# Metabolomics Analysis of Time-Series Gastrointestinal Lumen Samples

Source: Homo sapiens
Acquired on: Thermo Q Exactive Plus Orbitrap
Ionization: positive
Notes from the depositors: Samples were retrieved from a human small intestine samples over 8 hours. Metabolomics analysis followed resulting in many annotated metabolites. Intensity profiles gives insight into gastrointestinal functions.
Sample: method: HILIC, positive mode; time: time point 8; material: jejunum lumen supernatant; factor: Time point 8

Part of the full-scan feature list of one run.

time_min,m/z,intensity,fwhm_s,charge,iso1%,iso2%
3.46,60.0447,8.1e5,5,1,4,-
3.46,101.0793,5.9e5,26,-,-,-
3.46,132.1022,3.1e5,2,-,-,-
3.48,163.1332,1.0e6,50,-,-,-
3.48,176.1074,9.9e5,8,1,13,-
3.48,132.1022,3.7e5,4,-,-,-
3.50,77.0387,1.6e6,4,-,-,-
3.50,123.1003,8.8e5,2,-,-,-
3.50,431.3928,1.1e6,5,1,31,3
3.52,282.1191,2.4e6,6,1,12,-
3.53,310.1504,8.4e5,6,1,13,-
3.53,287.0745,7.3e5,6,1,11,-
3.55,74.0966,1.8e6,7,1,6,-
3.55,88.1123,8.2e5,3,-,-,-
3.55,135.1019,7.2e5,3,-,-,-
3.55,324.1660,3.9e5,6,-,-,-
3.56,214.0324,6.0e5,10,1,11,-
3.56,301.0902,3.1e5,8,-,-,-
3.57,77.0388,1.4e6,6,1,8,-
3.57,296.1347,8.2e5,8,1,14,-
3.57,164.0533,2.6e5,8,-,-,-
3.57,164.1075,5.8e5,9,-,-,-
3.58,534.3471,3.8e5,14,-,-,-
3.59,212.1037,1.4e6,6,1,10,-
3.59,195.0769,5.5e5,6,1,14,-
3.60,226.1193,7.3e5,7,-,-,-
3.61,60.0447,8.7e5,10,-,-,-
3.61,259.2023,3.4e5,4,-,-,-
3.62,129.0662,4.2e5,4,-,-,-
3.62,342.2648,3.3e5,5,1,24,-
3.62,118.0655,2.4e6,3,-,-,-
3.62,101.0793,5.6e5,6,-,-,-
3.62,214.0364,3.0e5,5,-,-,-
3.63,242.1004,3.6e5,7,-,-,-
3.64,245.0960,3.4e5,8,-,-,-
3.65,135.1019,5.6e5,5,-,-,-
3.65,214.1456,5.2e5,12,-,-,-
3.65,88.1123,8.8e5,7,-,-,-
3.67,214.0304,4.2e5,3,-,-,-
3.67,77.0386,1.4e6,3,-,-,-
